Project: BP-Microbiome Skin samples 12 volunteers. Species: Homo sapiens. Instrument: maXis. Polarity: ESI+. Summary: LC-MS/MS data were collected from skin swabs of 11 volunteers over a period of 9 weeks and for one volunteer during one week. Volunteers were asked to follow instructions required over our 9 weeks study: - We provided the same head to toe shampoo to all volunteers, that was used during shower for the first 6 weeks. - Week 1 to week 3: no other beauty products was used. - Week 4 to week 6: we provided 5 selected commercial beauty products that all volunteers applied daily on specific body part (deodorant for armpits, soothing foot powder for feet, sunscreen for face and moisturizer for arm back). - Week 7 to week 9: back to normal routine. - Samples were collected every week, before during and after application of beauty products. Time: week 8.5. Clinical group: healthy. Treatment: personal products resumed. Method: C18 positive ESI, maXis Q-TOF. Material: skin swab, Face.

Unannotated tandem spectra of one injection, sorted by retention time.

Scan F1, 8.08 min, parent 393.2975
n|m/z (Th)|INTENSITY
1|133.059|9
2|168.047|8
3|174.982|8
4|185.080|9
5|212.107|2
6|247.034|10
7|327.229|12
8|337.276|9
9|345.230|7
10|350.796|9
11|367.256|3
12|391.048|10
13|393.296|100

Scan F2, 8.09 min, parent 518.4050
n|m/z (Th)|INTENSITY
1|110.106|84
2|125.093|73
3|177.166|71
4|180.073|65
5|189.107|68
6|199.127|65
7|217.149|76
8|227.127|100
9|228.137|73
10|229.102|68
11|243.187|65
12|245.139|76
13|276.245|81
14|283.228|78
15|349.279|78
16|381.295|100
17|483.361|91
18|515.391|65

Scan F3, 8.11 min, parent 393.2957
n|m/z (Th)|INTENSITY
1|110.102|15
2|131.070|6
3|149.025|9
4|172.109|7
5|172.877|9
6|193.053|7
7|247.174|9
8|257.111|21
9|314.293|12
10|353.172|11
11|353.224|5
12|363.160|16
13|364.829|8
14|390.038|6
15|393.298|100

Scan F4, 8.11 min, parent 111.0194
n|m/z (Th)|INTENSITY
1|89.998|90
2|97.012|75
3|100.013|100
4|109.022|96

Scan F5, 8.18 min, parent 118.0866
n|m/z (Th)|INTENSITY
1|77.817|5
2|108.516|18
3|118.086|100

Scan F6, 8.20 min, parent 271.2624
n|m/z (Th)|INTENSITY
1|85.101|68
2|97.100|59
3|99.116|79
4|103.089|64
5|135.113|91
6|159.133|43
7|184.893|62
8|202.083|100
9|246.880|100

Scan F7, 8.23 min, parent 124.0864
n|m/z (Th)|INTENSITY
1|85.018|3
2|124.087|100

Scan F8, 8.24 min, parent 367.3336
n|m/z (Th)|INTENSITY
1|85.105|62
2|95.091|86
3|97.106|78
4|101.059|53
5|145.105|58
6|148.123|78
7|159.123|100
8|160.112|58
9|168.034|60
10|184.888|59
11|218.110|56
12|219.210|69
13|247.231|56
14|254.206|57
15|271.240|64
16|299.270|71
17|323.899|51
18|353.314|74

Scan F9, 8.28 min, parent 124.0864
n|m/z (Th)|INTENSITY
1|122.969|23
2|123.091|20
3|124.087|100
4|124.107|10

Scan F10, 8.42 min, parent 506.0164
n|m/z (Th)|INTENSITY
1|89.062|58
2|117.089|58
3|133.086|100
4|162.040|54
5|166.096|73
6|194.963|69
7|195.063|55
8|201.115|58
9|221.137|99
10|232.130|55
11|243.150|68
12|245.187|53
13|254.139|61
14|258.154|64
15|268.226|56
16|418.236|61
17|430.402|61
18|498.484|60

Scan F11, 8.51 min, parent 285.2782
n|m/z (Th)|INTENSITY
1|87.041|33
2|90.974|19
3|97.104|35
4|103.090|28
5|110.102|25
6|149.122|42
7|191.991|23
8|192.118|45
9|218.916|26
10|233.899|24
11|255.135|30
12|261.897|40
13|263.887|23
14|266.864|25
15|267.149|30
16|269.243|28
17|279.915|33
18|285.275|100

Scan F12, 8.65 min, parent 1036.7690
n|m/z (Th)|INTENSITY
1|89.056|57
2|113.131|44
3|133.087|58
4|161.131|50
5|184.891|53
6|221.133|58
7|294.946|67
8|381.355|52
9|387.232|52
10|397.375|47
11|505.299|46
12|638.460|45
13|727.201|50
14|953.669|61
15|990.955|48
16|1001.251|50
17|1003.775|61
18|1036.772|100

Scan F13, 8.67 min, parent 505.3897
n|m/z (Th)|INTENSITY
1|89.061|54
2|117.093|61
3|124.078|37
4|133.087|86
5|144.075|76
6|188.102|99
7|221.137|45
8|254.146|55
9|283.261|73
10|314.248|45
11|317.711|36
12|370.733|57
13|373.212|74
14|373.250|43
15|494.321|36
16|496.876|100
17|497.375|81
18|499.355|59

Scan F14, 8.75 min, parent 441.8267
n|m/z (Th)|INTENSITY
1|83.083|83
2|107.964|60
3|131.086|58
4|141.088|77
5|149.093|90
6|168.039|69
7|247.240|56
8|265.165|72
9|283.171|78
10|284.259|54
11|328.261|79
12|353.804|51
13|402.348|51
14|415.003|47
15|423.342|64
16|430.823|76
17|433.828|100
18|439.343|87

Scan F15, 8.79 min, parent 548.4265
n|m/z (Th)|INTENSITY
1|81.029|27
2|99.083|26
3|101.099|37
4|115.112|100
5|117.089|57
6|173.154|80
7|175.131|36
8|185.135|31
9|214.152|85
10|231.192|45
11|233.178|47
12|243.176|61
13|269.718|37
14|289.242|27
15|301.212|30
16|539.909|55
17|540.416|25
18|542.399|32

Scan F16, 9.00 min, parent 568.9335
n|m/z (Th)|INTENSITY
1|103.074|35
2|113.131|39
3|115.074|41
4|115.111|89
5|117.090|75
6|137.107|51
7|173.152|100
8|185.135|40
9|200.893|38
10|214.152|34
11|231.197|83
12|269.726|35
13|270.219|40
14|280.265|51
15|371.242|47
16|407.292|48
17|552.496|34
18|566.494|38

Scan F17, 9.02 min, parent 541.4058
n|m/z (Th)|INTENSITY
1|105.067|11
2|118.061|9
3|167.151|8
4|169.159|8
5|229.186|11
6|253.218|8
7|254.222|8
8|281.274|11
9|451.182|11
10|453.338|10
11|469.379|16
12|471.313|13
13|472.442|13
14|497.193|9
15|522.486|10
16|523.488|12
17|538.378|19
18|541.408|100

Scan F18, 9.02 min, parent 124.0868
n|m/z (Th)|INTENSITY
1|90.329|12
2|124.087|100

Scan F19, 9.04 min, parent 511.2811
n|m/z (Th)|INTENSITY
1|90.980|5
2|97.102|6
3|107.071|6
4|133.087|7
5|136.029|7
6|142.938|100
7|144.935|12
8|160.948|9
9|239.155|6
10|369.350|5
11|429.314|5
12|465.816|6
13|469.366|5
14|487.313|5
15|492.435|8
16|508.906|5
17|509.378|9
18|511.279|19

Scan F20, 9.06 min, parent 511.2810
n|m/z (Th)|INTENSITY
1|106.039|8
2|115.907|7
3|119.083|8
4|135.117|8
5|142.938|100
6|144.936|7
7|155.079|9
8|160.950|27
9|177.113|6
10|181.945|7
11|189.129|6
12|198.132|7
13|243.224|7
14|338.821|10
15|399.823|9
16|481.028|7
17|509.380|25
18|511.283|16

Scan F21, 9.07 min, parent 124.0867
n|m/z (Th)|INTENSITY
1|106.189|8
2|124.086|100

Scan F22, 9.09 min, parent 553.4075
n|m/z (Th)|INTENSITY
1|89.060|15
2|142.940|68
3|143.112|15
4|158.960|17
5|209.115|15
6|269.269|15
7|313.163|19
8|355.084|16
9|401.662|19
10|441.301|17
11|510.493|20
12|511.057|15
13|511.283|33
14|512.286|15
15|529.297|15
16|535.457|16
17|537.501|15
18|553.407|100

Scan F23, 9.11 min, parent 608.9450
n|m/z (Th)|INTENSITY
1|115.111|100
2|117.089|61
3|173.153|96
4|175.134|26
5|214.157|39
6|231.197|25
7|232.193|27
8|243.174|55
9|256.958|28
10|272.196|34
11|272.698|33
12|369.349|51
13|370.354|30
14|597.951|28
15|598.472|40
16|598.969|26
17|600.437|31
18|608.949|85

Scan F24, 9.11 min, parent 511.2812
n|m/z (Th)|INTENSITY
1|108.999|7
2|120.020|6
3|133.084|6
4|140.065|6
5|142.939|100
6|144.937|8
7|160.946|13
8|161.944|7
9|162.947|6
10|261.146|6
11|315.232|6
12|353.268|6
13|383.127|6
14|429.405|7
15|490.783|6
16|491.432|7
17|509.379|40
18|511.280|44

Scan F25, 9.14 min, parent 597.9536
n|m/z (Th)|INTENSITY
1|81.031|30
2|115.112|49
3|117.091|47
4|144.932|22
5|173.153|100
6|175.132|21
7|185.134|37
8|214.154|60
9|231.195|39
10|233.172|26
11|242.214|25
12|243.175|51
13|301.213|22
14|327.757|22
15|330.230|21
16|369.258|26
17|371.248|24
18|405.319|32

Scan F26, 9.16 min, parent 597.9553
n|m/z (Th)|INTENSITY
1|101.095|18
2|115.112|88
3|117.090|28
4|173.154|100
5|173.194|14
6|175.133|38
7|185.131|28
8|203.165|16
9|214.156|20
10|231.195|41
11|233.171|22
12|243.178|23
13|243.237|15
14|249.206|23
15|261.073|16
16|269.716|26
17|298.731|22
18|487.326|20

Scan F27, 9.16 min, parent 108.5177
n|m/z (Th)|INTENSITY
1|108.518|100

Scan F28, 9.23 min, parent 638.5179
n|m/z (Th)|INTENSITY
1|87.058|32
2|114.137|43
3|164.920|53
4|175.127|35
5|215.160|35
6|216.132|34
7|224.876|34
8|226.950|38
9|227.195|39
10|239.191|37
11|244.173|34
12|283.261|34
13|306.894|32
14|416.335|36
15|453.337|38
16|561.366|34
17|601.472|33
18|638.509|100

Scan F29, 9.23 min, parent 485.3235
n|m/z (Th)|INTENSITY
1|89.059|47
2|131.835|38
3|227.015|33
4|227.192|38
5|232.882|33
6|238.856|40
7|242.852|47
8|245.150|32
9|274.213|36
10|285.131|33
11|285.836|35
12|302.808|39
13|351.202|40
14|401.761|32
15|420.768|34
16|449.384|34
17|483.399|100
18|485.323|93

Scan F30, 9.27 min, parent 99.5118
n|m/z (Th)|INTENSITY
1|88.016|75
2|99.514|100

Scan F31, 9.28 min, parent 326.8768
n|m/z (Th)|INTENSITY
1|88.077|35
2|90.980|45
3|158.966|100
4|158.998|44
5|184.889|43
6|190.016|27
7|217.884|40
8|218.906|17
9|240.880|36
10|253.921|45
11|261.885|34
12|265.249|41
13|268.158|28
14|269.971|45
15|272.308|35
16|273.931|50
17|283.181|27
18|293.169|29

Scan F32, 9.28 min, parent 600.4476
n|m/z (Th)|INTENSITY
1|90.978|61
2|92.982|48
3|121.102|58
4|133.089|50
5|142.087|46
6|173.154|53
7|226.950|48
8|241.086|50
9|255.233|90
10|267.240|48
11|272.196|50
12|347.790|100
13|390.702|47
14|464.350|54
15|468.024|48
16|473.303|47
17|520.651|50
18|535.429|58

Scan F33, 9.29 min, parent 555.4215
n|m/z (Th)|INTENSITY
1|88.046|6
2|142.939|8
3|144.939|6
4|171.057|6
5|216.917|6
6|250.250|9
7|283.181|6
8|285.232|8
9|305.159|7
10|315.277|6
11|340.767|6
12|342.774|7
13|346.790|7
14|424.422|7
15|450.506|11
16|516.513|7
17|536.505|13
18|555.424|100

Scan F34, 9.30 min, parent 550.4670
n|m/z (Th)|INTENSITY
1|87.044|88
2|89.056|24
3|105.906|27
4|115.964|29
5|143.107|27
6|171.130|20
7|184.889|40
8|195.116|21
9|238.909|21
10|281.155|22
11|302.712|22
12|311.291|24
13|328.300|21
14|344.775|28
15|511.277|29
16|529.836|24
17|548.284|23
18|550.468|100

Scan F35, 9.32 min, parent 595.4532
n|m/z (Th)|INTENSITY
1|121.063|10
2|152.037|11
3|152.078|13
4|178.104|9
5|215.234|14
6|263.868|11
7|280.877|9
8|283.271|10
9|283.298|9
10|290.998|16
11|300.833|10
12|311.259|10
13|409.726|9
14|496.002|9
15|563.418|9
16|591.897|9
17|592.574|9
18|595.452|100

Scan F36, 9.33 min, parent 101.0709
n|m/z (Th)|INTENSITY
1|100.080|48
2|101.068|100
3|101.199|15

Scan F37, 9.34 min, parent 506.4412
n|m/z (Th)|INTENSITY
1|87.046|50
2|149.081|18
3|161.138|25
4|184.891|23
5|185.115|20
6|219.127|24
7|252.100|20
8|255.870|20
9|284.816|21
10|308.806|19
11|321.853|24
12|326.851|18
13|369.369|18
14|395.018|18
15|403.489|20
16|405.841|18
17|496.884|19
18|506.435|100

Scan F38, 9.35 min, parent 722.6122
n|m/z (Th)|INTENSITY
1|90.974|19
2|191.911|17
3|214.226|17
4|215.144|22
5|227.197|25
6|255.233|75
7|256.230|22
8|269.247|26
9|283.263|100
10|284.270|63
11|302.719|19
12|342.819|18
13|638.028|17
14|640.454|30
15|669.458|17
16|720.494|18
17|720.636|53
18|722.616|66

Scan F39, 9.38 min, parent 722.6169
n|m/z (Th)|INTENSITY
1|133.083|44
2|226.947|24
3|251.191|27
4|251.214|23
5|255.232|72
6|283.262|100
7|296.988|24
8|339.236|26
9|504.326|28
10|638.033|25
11|638.968|29
12|640.443|71
13|640.942|38
14|641.449|32
15|719.988|23
16|720.629|89
17|721.022|27
18|722.614|58

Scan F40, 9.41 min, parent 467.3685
n|m/z (Th)|INTENSITY
1|117.087|9
2|151.153|9
3|166.086|8
4|185.887|8
5|213.999|7
6|226.211|7
7|252.876|8
8|254.885|11
9|256.869|7
10|302.837|10
11|306.852|9
12|332.811|9
13|353.793|10
14|361.723|14
15|370.838|8
16|402.802|10
17|465.370|7
18|467.370|100

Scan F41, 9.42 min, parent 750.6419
n|m/z (Th)|INTENSITY
1|177.113|21
2|223.177|18
3|226.952|16
4|227.199|41
5|228.204|21
6|241.213|17
7|268.246|16
8|269.248|32
9|283.266|100
10|284.269|25
11|284.823|17
12|377.116|16
13|455.236|18
14|491.298|16
15|733.594|16
16|742.852|16
17|748.481|18
18|750.642|73

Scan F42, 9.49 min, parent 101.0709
n|m/z (Th)|INTENSITY
1|100.506|37
2|101.071|100

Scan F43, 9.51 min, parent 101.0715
n|m/z (Th)|INTENSITY
1|100.510|41
2|101.072|100

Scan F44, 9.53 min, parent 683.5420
n|m/z (Th)|INTENSITY
1|115.078|10
2|117.091|13
3|255.234|26
4|256.233|18
5|258.999|10
6|290.721|10
7|411.213|10
8|419.506|9
9|421.255|12
10|431.381|9
11|563.631|9
12|601.406|11
13|652.068|10
14|679.531|10
15|680.618|9
16|680.926|12
17|681.562|18
18|683.542|100

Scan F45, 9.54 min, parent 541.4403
n|m/z (Th)|INTENSITY
1|87.981|47
2|99.045|55
3|107.045|54
4|142.932|44
5|151.007|45
6|175.127|40
7|177.106|45
8|184.140|46
9|208.860|51
10|226.947|40
11|269.243|49
12|283.241|70
13|284.816|43
14|300.286|45
15|376.862|40
16|381.841|42
17|470.777|51
18|539.425|100

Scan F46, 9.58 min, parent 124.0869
n|m/z (Th)|INTENSITY
1|123.088|13
2|123.108|10
3|123.899|10
4|123.963|7
5|123.985|9
6|124.034|9
7|124.086|100
8|124.138|4
9|124.156|2

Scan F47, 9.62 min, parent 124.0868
n|m/z (Th)|INTENSITY
1|123.093|11
2|124.039|8
3|124.086|100
4|124.116|3

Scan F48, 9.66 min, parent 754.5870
n|m/z (Th)|INTENSITY
1|149.044|20
2|187.158|18
3|236.161|18
4|237.225|16
5|252.883|20
6|277.182|16
7|420.806|23
8|588.471|19
9|589.482|31
10|669.466|35
11|669.959|16
12|707.449|18
13|738.757|18
14|751.609|25
15|751.667|21
16|751.865|23
17|752.587|24
18|754.589|100

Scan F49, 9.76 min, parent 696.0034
n|m/z (Th)|INTENSITY
1|101.097|36
2|109.103|34
3|115.112|33
4|173.152|100
5|214.157|55
6|255.229|87
7|256.261|31
8|271.145|38
9|272.200|34
10|272.699|36
11|283.255|32
12|297.752|35
13|330.238|32
14|336.769|32
15|410.878|34
16|462.904|31
17|693.469|38
18|696.005|79

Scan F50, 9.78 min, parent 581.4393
n|m/z (Th)|INTENSITY
1|101.075|12
2|113.133|11
3|177.114|10
4|184.891|9
5|237.234|12
6|238.848|10
7|242.852|9
8|311.251|17
9|313.276|19
10|322.787|12
11|371.241|9
12|380.812|10
13|422.970|12
14|560.553|13
15|578.904|13
16|579.416|11
17|579.653|10
18|581.437|100

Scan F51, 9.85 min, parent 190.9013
n|m/z (Th)|INTENSITY
1|104.008|100
2|145.976|50
3|150.953|65

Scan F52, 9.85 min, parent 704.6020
n|m/z (Th)|INTENSITY
1|102.892|22
2|133.087|23
3|135.122|26
4|195.194|24
5|212.006|21
6|218.916|22
7|255.227|23
8|267.233|34
9|281.244|75
10|282.256|40
11|300.937|21
12|469.389|23
13|513.388|21
14|582.380|22
15|701.015|21
16|701.548|24
17|702.517|29
18|704.603|100

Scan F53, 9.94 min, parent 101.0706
n|m/z (Th)|INTENSITY
1|100.506|24
2|101.071|100

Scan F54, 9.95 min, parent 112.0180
n|m/z (Th)|INTENSITY
1|79.017|15
2|80.001|15
3|88.004|38
4|88.023|42
5|89.003|14
6|91.008|16
7|91.025|16
8|97.009|73
9|97.028|14
10|98.009|84
11|100.013|84
12|100.039|16
13|101.010|45
14|106.014|36
15|106.031|20
16|107.013|32
17|109.020|100
18|110.018|63

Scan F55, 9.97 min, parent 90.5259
n|m/z (Th)|INTENSITY
1|79.017|26
2|81.012|9
3|87.004|14
4|88.023|100

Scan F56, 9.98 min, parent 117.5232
n|m/z (Th)|INTENSITY
1|98.966|39
2|99.005|68
3|101.027|44
4|101.942|89
5|104.933|49
6|111.962|45
7|114.960|100

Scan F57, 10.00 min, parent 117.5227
n|m/z (Th)|INTENSITY
1|74.938|55
2|79.983|45
3|82.015|57
4|90.946|25
5|98.938|36
6|99.001|48
7|99.948|100
8|100.025|29
9|112.015|36
10|113.969|41
11|114.956|40
